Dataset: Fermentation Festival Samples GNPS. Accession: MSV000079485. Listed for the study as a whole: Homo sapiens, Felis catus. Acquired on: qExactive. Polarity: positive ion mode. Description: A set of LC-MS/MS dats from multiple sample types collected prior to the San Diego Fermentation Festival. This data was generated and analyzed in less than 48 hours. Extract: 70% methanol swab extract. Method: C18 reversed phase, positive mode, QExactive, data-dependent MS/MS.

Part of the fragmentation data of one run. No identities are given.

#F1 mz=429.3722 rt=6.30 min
moz = { 105.0702,107.0858,109.1015,111.1171,119.0857,121.1013,123.1169,131.0856,133.1012,135.1167,137.1324,145.1010,147.1167,149.1323,157.1011,159.1167,161.1324,171.1168,173.1323,175.1115,175.1479,185.1321,187.1478,199.1484,201.1635,211.1480,215.1794,225.1639,229.1950,239.1793,252.1869,253.1948,271.2054,383.3667,393.3516,411.3635 };
RelativeIntensity = { 35,35,49,26,27,31,29,23,30,38,19,37,50,26,50,39,33,21,25,20,19,23,28,20,20,24,18,20,19,24,19,50,18,42,100,67 };

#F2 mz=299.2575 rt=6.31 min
moz = { 105.0701,107.0856,109.1014,111.1169,119.0857,121.1012,123.0069,123.1169,125.1331,133.1013,135.1162,137.0961,137.1325,141.1276,147.1167,149.1320,151.1118,151.1476,153.1268,161.1324,163.1477,165.1283,165.1644,175.1478,189.1635,217.1944,235.2423,245.2255,250.9931,253.2526,263.2368 };
RelativeIntensity = { 9,18,100,23,30,25,4,56,5,42,16,25,26,9,29,22,8,5,5,27,20,6,6,26,5,5,18,78,5,22,22 };

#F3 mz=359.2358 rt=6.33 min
moz = { 105.0702,107.0858,109.0649,109.1014,111.0807,117.0698,119.0856,121.1013,123.1169,125.0962,131.0855,133.1011,135.1168,137.0959,145.1010,147.0571,147.1166,149.0961,149.1324,151.1117,159.1165,161.1323,163.1116,163.1480,171.1166,173.1323,175.1479,177.1275,185.1326,187.1479,189.1635,199.1479,241.1947,259.2054,277.2159,318.1813 };
RelativeIntensity = { 29,82,12,48,20,12,40,100,17,10,24,46,92,11,25,10,50,12,68,10,33,37,10,27,19,36,40,11,18,20,18,11,24,19,48,13 };

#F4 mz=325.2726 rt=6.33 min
moz = { 105.0703,107.0858,109.1015,111.0807,119.0855,121.1011,123.1170,131.0858,133.1011,135.0800,135.1168,137.0961,137.1326,145.1010,147.1168,149.0961,149.1326,151.1481,153.1268,159.1172,161.1322,163.1117,163.1479,165.1635,167.1428,173.1326,177.1278,181.1221,187.1480,197.1534,261.2578,271.2419,279.2672,289.2517,307.2631,325.2710 };
RelativeIntensity = { 3,14,24,2,3,20,13,8,5,3,15,2,7,5,6,6,12,3,6,5,3,5,5,2,19,5,3,2,3,7,4,5,9,8,19,100 };

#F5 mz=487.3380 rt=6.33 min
moz = { 381.3184,423.3249,441.3364,469.3308 };
RelativeIntensity = { 3,30,4,100 };

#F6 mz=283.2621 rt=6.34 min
moz = { 101.0602,107.0857,109.1013,111.0807,111.1168,115.0755,121.1013,123.1170,125.0960,125.1322,129.0912,132.8345,135.1167,137.1322,139.1117,143.1064,145.1005,149.1323,151.1475,153.1274,159.1167,161.1331,163.1477,167.1422,175.1483,177.1633,181.1585,219.2105,237.2217,247.2417 };
RelativeIntensity = { 5,53,43,26,36,5,93,45,21,13,5,3,100,24,17,4,4,84,4,13,5,3,47,6,3,18,5,97,48,5 };

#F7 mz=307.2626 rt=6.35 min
moz = { 105.0701,107.0857,109.0650,109.1014,111.0807,117.0699,119.0856,121.1012,123.0805,123.1169,131.0855,133.1011,135.1167,137.0960,137.1323,145.1010,147.1166,149.0960,149.1323,151.1114,151.1480,159.1166,161.1322,163.1115,163.1478,173.1323,177.1273,177.1634,179.1427,187.1478,191.1428,201.1637,219.2103,243.2103,261.2209,307.2626 };
RelativeIntensity = { 9,23,4,100,4,5,13,32,7,57,18,15,29,8,26,13,15,8,23,4,11,19,15,10,15,26,10,12,5,15,7,5,6,21,21,10 };

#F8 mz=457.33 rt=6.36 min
moz = { 105.0701,107.0494,107.0858,109.0651,109.1014,111.1172,119.0855,121.1013,123.1170,133.1011,135.0440,135.1168,137.0599,137.1325,145.1011,147.1167,149.1325,153.0544,159.0806,159.1165,161.0956,161.1325,163.1481,165.1275,175.1482,177.1636,189.1637,203.1788,253.1579,257.1536,271.1694,275.2721,299.1645,393.3121,411.3247,439.3147 };
RelativeIntensity = { 14,8,19,38,27,12,12,23,17,18,100,24,10,9,7,29,17,28,6,8,7,12,14,6,11,8,13,6,9,6,7,7,6,7,6,11 };

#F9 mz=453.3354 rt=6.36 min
moz = { 109.1015,125.0598,133.0858,134.0893,139.0751,163.1116,175.1114,187.1478,189.1637,205.1585,207.1747,215.1428,219.1740,229.1583,231.1739,233.1533,243.1741,247.1688,249.1849,435.3251,453.3358 };
RelativeIntensity = { 4,4,5,3,4,13,10,5,5,100,4,14,5,62,4,80,5,18,4,64,92 };

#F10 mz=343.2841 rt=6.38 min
moz = { 105.0338,107.0857,109.1014,121.1012,123.1169,125.0960,135.1167,137.1322,139.0020,139.1112,141.1273,149.1326,155.1434,157.0129,163.0751,183.1379,189.1123,233.2256,243.2106,251.2365,261.2208,279.2317,308.2668 };
RelativeIntensity = { 68,16,16,22,11,18,17,4,14,4,11,10,13,15,100,12,4,8,6,29,8,14,3 };

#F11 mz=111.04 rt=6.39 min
moz = { 111.0443,111.0807,111.0919 };
RelativeIntensity = { 41,100,55 };

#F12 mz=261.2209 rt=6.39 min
moz = { 105.0702,107.0858,109.1012,111.0806,117.0699,119.0858,121.1013,123.1169,131.0855,133.1012,135.1167,145.1011,147.1167,149.0234,149.0959,149.1323,159.1168,161.1323,163.1478,173.1325,175.1480,177.1636,187.1477,201.1635,215.1789,217.1946,233.2258,243.2103,261.2208 };
RelativeIntensity = { 10,30,11,3,5,11,38,5,21,15,27,21,12,13,3,22,17,17,22,20,6,13,13,6,6,4,4,89,100 };

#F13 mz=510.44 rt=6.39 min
moz = { 117.0912,133.0859,177.1118,195.1226,239.1481,283.1743 };
RelativeIntensity = { 4,100,23,5,5,13 };

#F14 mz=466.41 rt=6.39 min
moz = { 133.0859,151.0961,177.1125,195.1222,239.1485,449.3854 };
RelativeIntensity = { 100,7,18,9,32,3 };

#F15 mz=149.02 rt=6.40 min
moz = { 105.0338,121.0285,131.0491,149.0232 };
RelativeIntensity = { 76,15,3,100 };

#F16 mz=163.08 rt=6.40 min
moz = { 105.0338,107.0857,116.9663,121.1011,139.9820,145.0647 };
RelativeIntensity = { 100,4,10,4,42,7 };

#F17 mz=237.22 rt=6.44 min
moz = { 107.0858,109.1015,111.0442,111.0805,111.1172,121.1013,123.1171,125.0957,135.0804,135.1169,137.1325,139.1115,149.1324,151.1486,153.0907,163.1478,177.1639,219.2105,237.2209 };
RelativeIntensity = { 91,45,8,12,18,59,29,11,7,71,23,7,53,3,12,34,12,100,93 };

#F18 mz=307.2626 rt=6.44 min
moz = { 105.0701,107.0858,109.1014,111.0800,119.0856,121.1013,123.0804,123.1168,131.0854,133.1013,135.0802,135.1169,137.0959,137.1325,145.1013,147.1170,149.0956,149.1323,151.1116,151.1484,159.1167,161.1320,163.1117,163.1477,165.1268,165.1640,173.1326,177.1272,177.1640,187.1480,201.1631,219.2109,233.2253,243.2106,261.2210,307.2621 };
RelativeIntensity = { 10,31,100,3,18,41,3,73,22,17,3,32,6,29,22,14,6,23,4,20,27,13,17,25,4,4,31,13,19,16,3,5,5,32,22,5 };

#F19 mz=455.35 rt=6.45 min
moz = { 107.0857,109.1013,111.0807,119.0856,121.1012,123.1168,133.0862,133.1012,135.1168,137.1324,145.1011,147.1167,149.1322,159.1165,161.1323,175.1481,181.1221,187.1481,189.1635,199.1477,229.1951,231.2107,243.2107,245.2261,255.2113,269.2259,273.2212,299.2002,325.2884,395.3308,409.3460,437.3431,455.3562 };
RelativeIntensity = { 6,9,7,5,9,15,4,5,12,9,3,4,4,4,4,3,3,5,4,4,5,6,8,100,4,21,3,4,31,4,7,9,17 };

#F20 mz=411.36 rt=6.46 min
moz = { 105.0700,107.0857,109.1015,111.1171,119.0859,121.1012,123.1170,131.0854,133.1012,135.1167,143.0855,145.1011,147.1166,149.1324,157.1010,159.1167,161.1322,171.1167,173.1325,175.1116,183.1166,185.1324,187.1485,197.1323,199.1478,211.1479,213.1635,217.1582,225.1633,229.1585,239.1791,252.1867,253.1950,271.2050,393.3515,411.3623 };
RelativeIntensity = { 6,8,11,7,7,7,7,5,8,8,5,12,9,6,30,18,7,11,7,10,6,10,5,9,11,13,9,5,9,10,9,7,14,5,74,100 };

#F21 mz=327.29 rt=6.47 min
moz = { 105.0702,107.0858,109.1015,111.0808,111.1171,113.0966,119.0857,121.1012,123.1169,125.0962,125.1327,133.1014,135.1169,137.1324,139.1118,147.1166,149.1324,151.1116,151.1479,161.1324,163.1482,165.1274,165.1636,175.1473,177.1638,179.1429,189.1634,191.1790,193.1580,203.1795,217.1940,245.2265,263.2732,273.2569,281.2834,291.2678 };
RelativeIntensity = { 11,24,100,10,59,17,10,28,53,11,15,18,34,32,13,21,26,12,14,29,13,5,12,21,16,9,12,9,4,5,5,5,21,16,4,29 };

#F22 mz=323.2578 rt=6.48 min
moz = { 105.0703,107.0858,109.0654,109.1015,111.0809,119.0858,121.1014,123.1168,125.0962,131.0854,133.1012,135.0803,135.1167,137.0964,145.1006,147.1168,149.0962,149.1323,151.1118,153.0907,157.1011,159.1170,161.1323,163.1113,163.1479,165.1272,171.1166,173.1326,175.1475,177.1275,185.1327,231.2106,241.1941,259.2055,277.2156,323.2558 };
RelativeIntensity = { 30,77,11,63,25,32,51,19,39,15,38,15,67,18,19,38,12,48,20,10,12,23,26,14,13,13,16,13,25,11,14,14,21,29,100,13 };

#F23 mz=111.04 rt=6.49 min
moz = { 102.9569,106.0152 };
RelativeIntensity = { 100,78 };

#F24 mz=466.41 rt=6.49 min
moz = { 133.0859,151.0963,177.1115,195.1224,239.1486 };
RelativeIntensity = { 100,10,15,9,35 };

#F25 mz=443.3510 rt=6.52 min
moz = { 107.0858,109.1015,111.1171,119.0857,121.1014,131.0854,133.1013,135.1166,143.0855,145.1011,147.1165,149.1323,157.1012,159.1168,161.1325,171.1165,173.1321,183.1168,185.1321,189.0911,191.1064,197.1324,199.1479,211.1481,213.1641,225.1636,239.1791,243.1369,257.1894,267.1744,285.1852,379.3356,397.3479,407.3299,425.3427,443.3516 };
RelativeIntensity = { 31,44,26,25,30,28,37,33,28,52,36,24,48,34,44,43,22,59,69,22,27,55,70,48,49,50,98,23,30,23,48,100,35,35,54,76 };

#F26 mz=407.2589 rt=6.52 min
moz = { 105.0372,121.1013,149.0228,193.1196,343.2605,407.2589 };
RelativeIntensity = { 14,1,4,1,12,100 };

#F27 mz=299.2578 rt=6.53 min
moz = { 105.0701,107.0857,109.1014,111.0808,111.1172,113.0963,119.0859,121.1012,123.0806,123.1168,125.0966,127.1118,133.1009,135.1168,137.0961,137.1323,139.1116,141.1274,147.1167,149.1328,151.1117,151.1481,153.1276,155.1428,161.1326,165.1271,165.1636,175.1477,179.1432,207.2103,217.1951,225.2209,235.2063,253.2160,253.2521,271.2269 };
RelativeIntensity = { 6,24,100,15,34,65,19,33,5,45,8,95,39,27,7,26,5,7,29,17,14,15,6,16,27,15,5,13,8,20,60,22,23,7,8,7 };

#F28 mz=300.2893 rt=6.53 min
moz = { 100.0761,107.0859,109.1014,111.0809,111.1171,114.0918,121.1014,123.1169,125.0961,125.1325,127.1119,128.1072,128.1691,135.1168,137.1322,139.1114,142.1228,149.1324,151.1478,153.1277,156.1376,163.1480,165.1639,177.1633,181.1594,191.1791,223.2045,240.2673,247.2411,265.2520,282.2781,300.2896 };
RelativeIntensity = { 47,44,48,42,100,46,57,21,31,20,4,20,4,64,6,22,5,41,7,8,6,23,4,13,5,14,5,8,26,18,52,34 };

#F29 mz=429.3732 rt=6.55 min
moz = { 105.0701,107.0857,109.1012,111.1170,119.0858,121.1014,123.1169,125.1325,131.0856,133.1013,135.1167,137.1324,145.1011,147.1165,149.1325,157.1012,159.1167,161.1326,171.1168,173.1325,175.1114,177.1274,185.1318,187.1478,197.1321,199.1481,201.1633,211.1473,213.1635,217.1583,229.1588,239.1793,253.1950,393.3520,411.3636,429.3781 };
RelativeIntensity = { 18,18,30,17,19,19,27,11,13,22,26,27,26,22,13,40,36,13,17,16,21,18,13,11,14,16,11,20,17,13,16,16,16,88,100,70 };

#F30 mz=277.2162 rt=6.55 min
moz = { 105.0701,107.0494,107.0858,109.1014,117.0700,119.0855,121.1013,123.1169,131.0854,133.1010,135.1168,137.0958,145.1010,147.1167,149.0958,149.1323,151.1116,159.1167,161.1324,163.1120,163.1476,165.1274,171.1166,173.1325,175.1481,177.1271,179.1429,185.1326,187.1478,195.1377,207.1378,221.1535,235.1694,241.1950,259.2052,277.2158 };
RelativeIntensity = { 22,5,56,20,5,21,62,7,10,25,85,6,8,17,5,30,16,9,18,9,10,5,7,5,6,7,32,6,6,5,5,8,8,6,18,100 };

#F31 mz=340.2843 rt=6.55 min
moz = { 105.0702,107.0859,109.1015,111.0808,117.0702,119.0856,121.1014,123.1169,125.0962,131.0855,133.1013,135.0802,135.1168,139.0751,145.1010,147.1168,149.1324,151.1118,153.0910,155.1063,157.0857,159.1167,161.1325,163.1114,163.1479,171.1166,173.1169,173.1326,175.1477,179.1428,185.1325,203.1278,241.1949,259.2055,277.2159,322.2741 };
RelativeIntensity = { 22,99,100,16,12,35,88,26,51,17,44,12,90,18,22,37,54,18,12,12,13,24,35,13,13,14,21,12,25,13,13,10,16,33,90,13 };

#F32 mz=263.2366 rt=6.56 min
moz = { 105.0701,107.0859,109.1015,111.0805,119.0857,121.1013,123.0805,123.1169,133.1013,135.1168,137.0957,137.1322,141.1269,147.1169,149.1324,151.1479,161.1324,163.1483,165.1636,175.1481,177.1630,179.1794,189.1636,203.1801,219.2108,245.2263,263.2366 };
RelativeIntensity = { 11,14,55,6,20,28,3,30,34,21,3,11,3,28,17,6,27,16,11,15,6,9,10,3,3,90,100 };

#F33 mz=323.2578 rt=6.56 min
moz = { 105.0701,107.0858,109.1015,111.0806,117.0701,119.0857,121.1013,123.1170,125.0961,131.0852,133.1010,135.0806,135.1168,137.0960,145.1010,147.1166,149.1324,151.1116,153.1275,157.1013,159.1166,161.1323,163.1116,163.1478,165.1270,171.1167,175.1478,179.1428,185.1319,189.1274,207.1379,221.1532,231.2106,241.1949,259.2055,277.2159 };
RelativeIntensity = { 27,48,25,8,8,25,41,9,16,10,34,8,50,8,14,31,30,93,9,9,10,45,22,7,9,15,13,100,11,13,8,10,11,13,16,85 };

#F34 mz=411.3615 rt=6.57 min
moz = { 105.0702,107.0856,109.1015,111.1169,119.0857,121.1013,123.1169,131.0856,133.1013,135.1169,143.0853,145.1011,147.1168,149.1326,157.1011,159.1167,161.1323,163.1476,171.1165,173.1323,175.1118,177.1273,185.1321,197.1322,199.1478,211.1480,213.1632,221.2261,225.1631,229.1586,239.1791,252.1869,253.1946,271.2054,393.3524,411.3625 };
RelativeIntensity = { 8,9,14,5,9,9,8,8,12,12,6,13,11,9,26,35,8,5,12,10,10,14,10,9,11,14,10,5,9,7,9,9,16,6,66,100 };

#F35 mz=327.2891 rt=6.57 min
moz = { 105.0703,107.0857,109.1015,111.0811,111.1171,119.0858,121.1013,123.1169,125.0964,125.1324,133.1013,135.1167,137.0959,137.1324,139.1113,141.1267,147.1167,149.1324,151.1117,151.1479,155.1430,161.1327,163.1482,165.1273,175.1478,179.1424,179.1803,189.1635,197.0076,203.1791,245.2254,263.2369,263.2741,266.2560,273.2570,281.2842 };
RelativeIntensity = { 24,43,100,11,64,46,93,55,11,11,62,49,10,43,19,9,56,30,10,20,79,45,32,18,46,8,9,17,11,8,42,24,9,7,36,28 };

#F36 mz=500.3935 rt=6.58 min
moz = { 121.0649,127.0390,133.0859,142.0862,144.0655,147.0804,154.0859,162.0757,163.1119,165.0909,177.1117,209.1174,289.2514,315.1788,333.2782,340.2842,500.3861 };
RelativeIntensity = { 100,3,77,9,11,11,7,8,3,86,10,28,25,26,20,3,9 };

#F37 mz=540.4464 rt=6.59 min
moz = { 117.0913,133.0859,177.1123 };
RelativeIntensity = { 3,100,19 };

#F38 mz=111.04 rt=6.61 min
moz = { 102.9567 };
RelativeIntensity = { 100 };

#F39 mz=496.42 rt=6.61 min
moz = { 117.0916,133.0859,177.1122,387.3240,440.1982,461.3274 };
RelativeIntensity = { 4,100,23,7,12,9 };

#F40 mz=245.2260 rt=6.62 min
moz = { 105.0702,107.0858,109.1014,119.0856,121.1013,123.1170,133.1012,135.1168,137.1323,147.1167,149.1324,151.1477,161.1323,163.1479,175.1480,177.1643,189.1637,203.1796,217.1950,245.2261 };
RelativeIntensity = { 15,11,13,21,22,8,35,15,4,29,17,3,35,17,25,3,16,6,3,100 };
